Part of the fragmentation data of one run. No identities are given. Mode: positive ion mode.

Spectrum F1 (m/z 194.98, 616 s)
* 177.009|15
* 166.135|4
* 159.073|3
* 153.843|100
* 149.077|3
* 138.055|5
* 135.987|4
* 134.979|17
* 133.122|4
* 89.042|3

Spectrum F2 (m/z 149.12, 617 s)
* 136.916|34
* 130.975|28
* 128.986|5
* 127.953|100
* 120.893|41
* 117.105|13
* 107.113|28
* 92.997|4
* 80.964|7

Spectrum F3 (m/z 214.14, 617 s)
* 196.106|100
* 193.227|7
* 179.222|6
* 178.010|4
* 172.941|21
* 172.060|6
* 171.154|6
* 167.042|12
* 158.011|30
* 85.075|8

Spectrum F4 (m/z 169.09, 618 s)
* 150.892|20
* 140.992|11
* 133.002|6
* 127.899|7
* 123.098|15
* 110.927|3
* 108.943|100

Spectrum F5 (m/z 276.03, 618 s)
* 263.806|5
* 258.828|58
* 258.071|23
* 257.012|6
* 234.956|100
* 234.221|3
* 233.261|4
* 220.138|7
* 199.035|64
* 198.084|5

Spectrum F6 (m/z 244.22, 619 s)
* 227.028|100
* 226.092|88
* 202.977|33
* 199.177|65
* 198.103|20
* 195.130|25
* 188.064|13
* 177.210|26
* 149.010|13
* 130.030|9

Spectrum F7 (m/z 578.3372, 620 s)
* 562.160|64
* 561.119|100
* 544.136|5
* 543.244|10
* 473.257|4
* 323.202|3

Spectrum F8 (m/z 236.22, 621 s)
* 223.835|10
* 219.065|12
* 218.188|17
* 213.110|14
* 197.970|7
* 194.974|14
* 192.824|7
* 191.053|100
* 180.004|26
* 179.046|11

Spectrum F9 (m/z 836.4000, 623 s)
* 818.413|34
* 815.227|46
* 813.891|53
* 744.994|47
* 738.984|47
* 703.717|100
* 672.362|13
* 665.449|50
* 456.080|32
* 344.931|53

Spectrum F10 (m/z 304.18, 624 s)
* 297.811|12
* 286.994|51
* 286.242|40
* 280.797|48
* 269.112|19
* 262.978|100
* 247.254|21
* 243.925|11
* 236.890|40
* 134.944|10

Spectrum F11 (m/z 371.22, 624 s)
* 357.086|9
* 353.024|25
* 335.005|11
* 325.965|100
* 325.122|15
* 310.987|20
* 258.990|16
* 241.192|15
* 147.012|12
* 129.081|15

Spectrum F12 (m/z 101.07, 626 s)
* 91.316|12
* 83.001|32
* 79.436|26
* 72.920|7
* 59.896|100
* 58.817|58
* 56.859|3

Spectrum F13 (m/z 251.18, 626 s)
* 233.076|45
* 215.237|6
* 209.861|7
* 204.975|9
* 192.938|19
* 177.016|8
* 174.889|63
* 134.900|25
* 116.958|100
* 115.047|6

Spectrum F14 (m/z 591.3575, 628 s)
* 573.195|64
* 547.121|100
* 503.335|68
* 485.221|45
* 477.325|29
* 458.993|33
* 309.090|47
* 265.165|47
* 221.039|88
* 176.978|72

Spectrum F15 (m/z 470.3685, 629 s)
* 453.411|100
* 452.235|15
* 448.293|9
* 446.057|7
* 443.310|11
* 435.342|13
* 425.035|7
* 424.194|14
* 416.810|13
* 411.999|6

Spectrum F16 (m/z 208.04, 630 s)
* 208.037|30
* 192.221|9
* 190.996|29
* 190.216|19
* 187.006|17
* 185.034|14
* 167.013|100
* 163.080|18
* 149.093|9
* 146.957|8

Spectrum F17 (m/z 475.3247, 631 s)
* 458.366|31
* 457.243|100
* 439.097|10
* 433.418|11
* 429.060|8
* 362.313|45
* 344.288|24
* 280.954|7
* 263.179|10
* 249.040|12

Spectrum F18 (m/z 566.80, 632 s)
* 548.818|26
* 548.316|32
* 534.390|17
* 504.306|35
* 391.273|34
* 385.377|21
* 384.825|18
* 286.039|43
* 263.140|100
* 228.849|24

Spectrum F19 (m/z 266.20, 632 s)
* 249.058|100
* 248.048|63
* 231.183|8
* 225.204|11
* 221.117|11
* 220.073|8
* 208.043|19
* 124.985|6
* 120.918|7
* 100.100|9

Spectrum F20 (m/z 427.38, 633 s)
* 417.733|6
* 409.105|47
* 400.813|7
* 391.068|7
* 385.678|6
* 287.057|26
* 269.202|100
* 251.294|5
* 205.140|4
* 128.934|25

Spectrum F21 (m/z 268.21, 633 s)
* 250.815|100
* 250.034|76
* 232.939|22
* 232.173|20
* 226.881|82
* 223.115|44
* 222.116|66
* 210.072|21
* 200.183|27
* 142.936|21

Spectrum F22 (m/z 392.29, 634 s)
* 380.268|7
* 374.928|8
* 374.201|22
* 356.053|8
* 280.011|36
* 278.980|35
* 261.281|6
* 166.927|35
* 149.958|49
* 148.937|100

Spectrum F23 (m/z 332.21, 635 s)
* 314.942|25
* 314.233|100
* 296.243|16
* 291.183|23
* 278.841|30
* 269.127|16
* 246.188|16
* 237.027|19
* 227.074|15
* 187.168|32

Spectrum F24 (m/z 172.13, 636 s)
* 154.989|100
* 154.056|9
* 126.021|15
* 89.922|11
* 88.960|18

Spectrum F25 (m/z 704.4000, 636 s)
* 695.332|7
* 686.317|5
* 650.524|5
* 607.452|7
* 539.344|18
* 521.346|6
* 490.268|100
* 445.243|4
* 325.245|13
* 294.334|7

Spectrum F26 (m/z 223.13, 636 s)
* 205.089|23
* 190.971|3
* 181.969|6
* 180.974|4
* 179.038|3
* 176.963|62
* 166.992|5
* 163.094|100
* 135.068|3

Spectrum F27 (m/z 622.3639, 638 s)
* 606.090|100
* 605.206|47
* 588.089|13
* 586.955|6
* 584.371|3
* 573.103|3
* 518.166|3
* 428.883|4
* 427.724|6
* 353.284|5

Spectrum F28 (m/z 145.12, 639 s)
* 127.914|9
* 127.066|30
* 122.033|7
* 116.959|8
* 115.844|11
* 114.964|4
* 103.867|100
* 99.982|5
* 98.933|10
* 72.918|11

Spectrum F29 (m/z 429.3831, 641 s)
* 223.169|25
* 222.164|100
* 209.122|6
* 208.116|29
* 154.116|4

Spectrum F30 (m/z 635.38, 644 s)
* 598.905|30
* 591.049|47
* 564.924|21
* 547.146|100
* 532.473|15
* 485.357|29
* 397.190|17
* 371.162|37
* 353.244|17
* 263.185|30

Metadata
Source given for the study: sea water
Instrument: TSQ Vantage (Thermo Scientific)
Sample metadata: method: reverse phase LC, TSQ Vantage SRM, ESI; material: surface seawater; setting: coastal bay, surface water
Title: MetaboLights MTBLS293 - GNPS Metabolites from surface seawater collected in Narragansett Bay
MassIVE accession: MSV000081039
